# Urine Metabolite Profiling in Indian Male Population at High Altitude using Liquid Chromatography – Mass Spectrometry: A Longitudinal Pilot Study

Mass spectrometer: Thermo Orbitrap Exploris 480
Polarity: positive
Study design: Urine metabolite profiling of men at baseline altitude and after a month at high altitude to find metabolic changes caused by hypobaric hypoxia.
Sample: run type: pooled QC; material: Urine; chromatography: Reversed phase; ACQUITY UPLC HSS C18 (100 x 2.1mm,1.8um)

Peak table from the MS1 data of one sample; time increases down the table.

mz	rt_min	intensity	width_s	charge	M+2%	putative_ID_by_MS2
114.0661	0.13	3.7e7	12	-	-
114.0661	0.23	3.7e7	12	-	-
114.0660	0.50	3.5e7	5	-	-
114.0661	0.54	3.6e7	8	-	-	C4H8N3O+
110.0086	0.63	2.7e8	4	1	14
128.0192	0.63	2.0e8	6	1	14
147.0251	0.63	1.6e8	7	1	14
151.0352	0.63	1.5e8	7	1	15
129.0145	0.63	1.4e8	7	1	15
170.0411	0.63	9.1e7	7	1	15
189.0469	0.63	8.2e7	8	1	14
125.9862	0.63	7.5e7	7	1	-
261.0054	0.63	7.1e7	6	1	28
303.0273	0.63	4.9e7	7	1	26
144.9921	0.63	4.6e7	8	1	-
123.0403	0.63	4.0e7	5	1	12
223.9891	0.63	3.8e7	7	1	31
111.0098	0.63	3.4e7	6	1	5
258.9724	0.63	2.8e7	7	1	15
242.9949	0.63	2.6e7	7	-	-
142.0461	0.63	2.6e7	6	1	15
129.0198	0.63	2.4e7	3	1	5
241.9996	0.64	1.0e8	7	1	27
239.9667	0.64	3.5e7	7	1	15
129.0201	0.64	2.6e7	7	1	5
110.0086	0.66	2.6e8	7	1	14
111.0095	0.66	3.2e7	7	1	5
203.2230	0.67	4.4e7	5	1	-	Spermine, C10H26N4 [M+H]+
123.0403	0.67	3.2e7	4	1	15
164.9206	0.72	5.8e7	3	-	-
156.0768	0.72	3.1e7	5	1	-	C6H9N3O2 [M+H]+
170.0925	0.76	4.5e7	8	1	-	C7H12N3O2+
189.1599	0.76	3.7e7	5	1	-	Nepsilon,nepsilon,nepsilon-trimethyllysine, C9H20N2O2 [M+H]+
162.1125	0.79	7.1e7	6	1	-	C7H16NO3+
160.0969	0.79	2.4e7	7	1	-	C7H14NO3+
104.1070	0.80	6.9e7	4	-	-	C5H14NO [M]+
188.1758	0.80	2.9e7	4	-	-	C9H22N3O+
151.1441	0.82	1.6e8	4	-	-	C6H19N2O2+
136.0481	0.82	1.6e8	6	1	-
118.0862	0.82	7.6e7	6	1	-
152.0221	0.82	4.6e7	6	-	-
137.0709	0.82	3.5e7	4	1	-
114.0660	0.84	5.2e9	7	1	-	C4H8N3O+
229.1183	0.84	1.1e8	5	1	-
132.0767	0.84	8.6e7	5	1	-	C4H10N3O2+
189.1346	0.84	3.8e7	5	1	-
249.1071	0.84	3.5e7	5	1	21
139.0583	0.84	2.6e7	6	-	-
203.1502	0.85	1.7e8	4	1	-
176.1029	0.85	5.8e7	4	-	-
114.0660	0.87	5.3e9	5	1	-	C4H8N3O+
227.1251	0.87	7.3e8	5	1	3	C8H15N6O2+
116.1069	0.87	3.3e7	7	-	-
219.1703	0.87	2.8e7	4	-	-
144.1019	0.89	5.5e8	6	1	-	C7H14NO2+
115.0632	0.89	5.8e7	8	1	-
141.0658	0.89	4.4e7	7	1	-
257.1608	0.89	2.7e7	4	-	-
203.1390	0.90	3.5e8	3	1	-	C9H19N2O3+
146.0924	0.90	3.0e8	4	1	3	4-guanidinobutanoic acid, C5H11N3O2 [M+H]+
190.1186	0.90	8.1e7	7	1	-
136.0482	0.90	4.5e7	9	-	-
259.0924	0.90	4.4e7	5	1	-
145.1052	0.90	4.2e7	6	-	-
154.0975	0.90	2.9e7	3	-	-
230.1580	0.92	1.8e8	4	-	-
212.1030	0.92	1.5e8	3	1	-	C9H14N3O3+
217.1546	0.92	1.2e8	5	1	-
143.1179	0.92	1.0e8	6	-	-
215.0162	0.92	8.8e7	4	-	-
246.1084	0.92	8.3e7	4	-	-
286.2125	0.92	4.6e7	4	-	-
215.1390	0.92	3.0e7	5	1	-
269.1244	0.93	3.5e8	5	1	-	N-Acetyl-L-carnosine, C11H16N4O4 [M+H]+
139.0502	0.93	9.7e7	6	1	-	Urocanic acid, C6H6N2O2 [M+H]+
189.1233	0.93	7.8e7	4	1	13
205.1264	0.93	3.5e7	7	1	-
277.0931	0.93	3.0e7	4	-	-
218.1328	0.93	2.9e7	4	-	-
203.0348	0.93	2.7e7	5	-	-
114.0660	0.95	1.4e9	4	-	-
241.1546	0.95	7.7e7	4	-	-	C12H21N2O3+
174.0873	0.95	3.8e7	5	1	-
181.0529	0.95	3.1e7	5	-	-
157.0971	0.95	2.7e7	5	1	-
262.1285	0.97	1.4e8	5	1	-	CAR 4:1;O2, C11H19NO6 [M+H]+
267.0587	0.97	1.0e8	5	1	-
114.0662	0.98	9.5e8	4	1	-
156.0767	0.98	4.8e7	5	1	-
344.0588	0.98	4.3e7	5	1	-
162.0761	0.98	2.4e7	7	-	-
226.0822	1.00	8.2e7	3	1	3	C9H12N3O4+
322.0769	1.00	2.9e7	5	1	-
258.1084	1.00	2.8e7	4	-	-
339.1412	1.00	2.5e7	4	-	-
193.0971	1.01	1.1e8	3	1	-	3-Hydroxycotinine, C10H12N2O2 [M+H]+
230.1247	1.01	3.6e7	5	-	-
239.2249	1.01	2.6e7	4	-	-
150.0773	1.01	2.5e7	3	-	-
286.1397	1.01	2.4e7	4	-	-
